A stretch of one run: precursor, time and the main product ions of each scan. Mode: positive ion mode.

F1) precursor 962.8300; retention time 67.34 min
[547.672,7]
[577.773,36]
[578.652,9]
[579.729,6]
[605.803,13]
[615.774,7]
[617.708,27]
[643.715,39]
[645.719,12]
[681.747,6]
[785.866,6]
[882.002,25]
[884.085,33]
[900.077,29]
[910.027,14]
[912.049,31]
[926.959,9]
[928.039,50]
[929.043,10]
[944.221,13]
[945.073,100]
[946.021,15]

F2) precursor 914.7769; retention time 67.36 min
[573.695,5]
[575.665,38]
[577.770,6]
[589.626,6]
[591.656,7]
[601.722,8]
[603.796,6]
[615.644,41]
[617.686,12]
[629.826,5]
[641.755,8]
[643.701,26]
[645.799,5]
[772.944,9]
[783.948,2]
[784.968,3]
[813.033,3]
[857.025,2]
[880.110,12]
[896.132,9]
[897.037,38]
[897.973,100]

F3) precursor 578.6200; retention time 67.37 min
[480.732,33]
[503.714,6]
[519.954,6]
[520.750,6]
[521.777,7]
[522.792,6]
[535.781,7]
[542.789,6]
[543.783,7]
[559.836,45]
[560.830,100]
[561.825,28]

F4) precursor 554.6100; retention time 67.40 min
[535.958,100]
[536.990,4]

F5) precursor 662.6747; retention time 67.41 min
[620.874,2]
[631.882,7]
[632.856,11]
[642.955,4]
[643.884,45]
[644.870,100]
[645.841,4]

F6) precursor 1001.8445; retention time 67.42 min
[579.834,9]
[604.859,9]
[618.963,8]
[663.794,5]
[761.072,5]
[798.600,5]
[803.934,5]
[830.154,5]
[861.151,11]
[871.130,4]
[900.083,8]
[902.189,6]
[926.279,14]
[941.454,6]
[942.182,30]
[943.276,5]
[944.180,11]
[956.074,5]
[978.821,7]
[983.532,32]
[984.213,100]
[985.217,8]

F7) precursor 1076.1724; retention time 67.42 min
[268.300,2]
[296.331,6]
[524.576,96]
[525.580,15]
[538.592,32]
[539.594,5]
[552.607,100]
[553.611,14]

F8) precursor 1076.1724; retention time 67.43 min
[524.791,93]
[525.801,4]
[538.812,27]
[552.003,3]
[552.799,100]
[553.519,6]

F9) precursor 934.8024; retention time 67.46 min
[551.785,7]
[577.834,18]
[579.798,8]
[601.754,13]
[603.778,18]
[605.860,13]
[615.696,12]
[617.781,25]
[643.798,12]
[651.820,6]
[652.769,7]
[729.900,6]
[743.850,7]
[757.962,4]
[785.993,5]
[856.082,4]
[866.133,4]
[882.109,31]
[884.131,91]
[899.999,100]
[901.052,9]
[917.008,52]

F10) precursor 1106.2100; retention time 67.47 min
[296.331,18]
[297.335,14]
[534.597,3]
[535.600,6]
[536.605,2]
[538.585,3]
[552.607,48]
[553.610,100]
[554.614,53]

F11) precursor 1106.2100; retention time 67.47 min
[553.074,68]
[553.873,100]
[554.734,52]
[555.819,2]

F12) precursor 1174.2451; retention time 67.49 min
[103.140,4]
[107.001,3]
[124.970,4]
[126.893,3]
[127.049,3]
[146.902,3]
[200.864,4]
[267.268,80]
[283.348,4]
[295.299,5]
[296.332,4]
[312.790,4]
[323.331,65]
[338.413,4]
[355.936,4]
[552.607,100]
[622.697,75]
[1104.309,5]

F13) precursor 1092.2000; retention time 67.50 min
[296.331,6]
[297.334,4]
[538.591,51]
[539.594,100]
[540.598,45]
[552.607,50]
[553.610,99]
[554.613,48]

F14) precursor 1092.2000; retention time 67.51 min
[538.853,66]
[539.823,91]
[540.797,28]
[552.836,68]
[553.824,100]
[554.822,31]

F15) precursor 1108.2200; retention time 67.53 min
[296.334,2]
[297.334,4]
[552.608,16]
[553.610,67]
[554.614,100]
[555.617,64]
[556.620,15]

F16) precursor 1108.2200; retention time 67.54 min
[552.804,15]
[553.802,67]
[554.799,100]
[555.778,69]
[556.772,18]

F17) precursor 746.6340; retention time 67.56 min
[184.142,7]
[552.790,100]
[605.672,19]
[727.898,3]
[728.954,12]
[729.798,2]

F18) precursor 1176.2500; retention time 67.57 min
[552.798,14]
[553.912,14]
[554.841,7]
[622.888,49]
[623.865,100]
[624.870,73]

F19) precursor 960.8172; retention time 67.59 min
[577.732,29]
[603.780,15]
[604.799,8]
[605.738,6]
[615.745,6]
[625.823,5]
[627.722,6]
[641.839,10]
[643.758,29]
[659.857,4]
[669.817,4]
[783.943,6]
[880.079,8]
[898.117,8]
[908.059,30]
[909.443,8]
[910.089,84]
[926.035,100]
[927.085,10]
[942.360,5]
[943.097,51]
[944.052,16]

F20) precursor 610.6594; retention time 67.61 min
[95.086,5]
[137.110,4]
[149.045,23]
[167.056,5]
[221.084,25]
[239.094,15]
[270.279,4]
[281.051,13]
[285.010,31]
[286.008,5]
[297.333,7]
[299.061,23]
[344.976,5]
[355.069,100]
[356.068,14]
[400.988,5]
[415.035,13]
[419.003,5]
[562.634,5]
[582.639,7]
[591.670,8]
[592.635,20]

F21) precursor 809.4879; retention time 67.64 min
[263.310,3]
[340.143,67]
[341.106,3]
[418.503,8]
[433.683,3]
[436.331,10]
[452.737,3]
[556.635,4]
[563.867,3]
[623.055,3]
[670.059,3]
[685.850,6]
[712.074,3]
[722.948,3]
[749.806,17]
[750.751,6]
[753.013,4]
[753.963,12]
[774.960,3]
[790.821,27]
[792.010,65]
[792.782,100]

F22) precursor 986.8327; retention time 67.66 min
[464.533,4]
[579.700,5]
[603.732,38]
[605.786,9]
[629.760,5]
[631.850,5]
[641.721,13]
[653.781,6]
[669.746,15]
[809.850,4]
[817.070,4]
[838.023,5]
[906.023,9]
[907.993,9]
[924.059,16]
[934.158,31]
[936.036,100]
[936.952,3]
[952.055,51]
[953.137,10]
[968.329,8]
[969.140,49]

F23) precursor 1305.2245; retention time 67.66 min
[418.415,24]
[552.933,100]
[553.765,70]
[605.979,17]
[654.056,31]
[675.768,24]
[694.804,28]
[744.204,18]
[752.054,28]
[753.186,72]
[754.153,56]
[888.226,24]
[918.898,18]
[941.141,26]
[984.978,21]
[1136.406,19]
[1161.485,26]
[1193.438,42]
[1199.361,29]
[1207.339,21]
[1256.365,37]
[1287.656,56]

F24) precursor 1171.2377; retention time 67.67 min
[458.478,11]
[470.488,12]
[552.799,11]
[553.928,27]
[560.741,18]
[561.786,16]
[567.743,11]
[568.686,21]
[584.652,38]
[594.532,11]
[618.311,22]
[618.941,28]
[619.933,16]
[1002.036,12]
[1045.362,12]
[1097.616,13]
[1128.326,14]
[1135.600,11]
[1139.347,20]
[1153.392,100]
[1154.482,46]
[1171.247,73]

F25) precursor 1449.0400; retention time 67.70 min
[379.950,22]
[393.227,22]
[573.629,39]
[748.836,28]
[820.904,37]
[847.740,60]
[849.745,100]
[855.734,96]
[856.799,69]
[871.748,97]
[872.788,66]
[873.781,74]
[874.624,31]
[875.989,44]
[897.100,64]
[899.059,31]
[899.774,29]
[1258.433,35]
[1325.462,93]
[1374.603,32]
[1388.399,26]
[1431.264,47]

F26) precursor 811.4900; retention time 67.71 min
[249.262,3]
[335.758,3]
[340.167,15]
[341.236,11]
[342.289,12]
[418.655,22]
[419.693,36]
[438.496,4]
[527.632,3]
[529.886,5]
[577.842,3]
[605.702,3]
[751.950,9]
[752.843,4]
[753.922,8]
[754.947,7]
[756.239,3]
[775.539,3]
[792.468,8]
[793.119,18]
[794.467,100]
[795.399,3]

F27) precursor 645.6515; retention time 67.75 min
[207.245,2]
[309.370,5]
[337.407,8]
[431.666,2]
[477.661,11]
[487.770,4]
[501.761,3]
[505.680,13]
[519.679,12]
[529.749,4]
[533.701,6]
[543.820,3]
[547.714,8]
[561.759,12]
[575.722,7]
[587.778,4]
[589.827,10]
[599.830,4]
[609.894,10]
[626.952,6]
[627.842,100]
[628.707,4]

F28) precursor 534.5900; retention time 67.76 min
[296.570,100]

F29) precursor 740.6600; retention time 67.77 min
[440.536,43]
[441.532,43]
[465.680,5]
[494.603,95]
[496.604,27]
[521.654,23]
[522.647,83]
[523.651,100]
[524.602,4]
[549.768,7]
[550.693,39]
[551.656,73]
[578.777,4]
[579.786,6]
[599.817,3]
[610.007,3]
[681.703,4]
[683.068,5]
[684.532,14]
[722.024,12]
[722.956,28]
[723.885,56]

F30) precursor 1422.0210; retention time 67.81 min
[573.738,17]
[574.834,32]
[575.818,51]
[576.863,70]
[803.601,14]
[810.951,12]
[818.976,20]
[820.974,27]
[821.896,23]
[822.751,54]
[831.724,13]
[847.664,48]
[848.870,78]
[849.801,85]
[850.806,100]
[871.078,44]
[871.940,22]
[875.841,11]
[876.714,40]
[1169.275,14]
[1404.746,15]
[1405.701,23]

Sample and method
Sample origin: Homo sapiens
Acquired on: LTQ Orbitrap Velos
Study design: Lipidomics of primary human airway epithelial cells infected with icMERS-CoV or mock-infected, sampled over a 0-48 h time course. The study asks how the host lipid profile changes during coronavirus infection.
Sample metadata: treatment: icMERS-CoV infection; method: lipidomics LC-MS/MS positive mode, HSS T3 column, LTQ Orbitrap Velos; material: primary human airway epithelial cells; time: 48 h
Title: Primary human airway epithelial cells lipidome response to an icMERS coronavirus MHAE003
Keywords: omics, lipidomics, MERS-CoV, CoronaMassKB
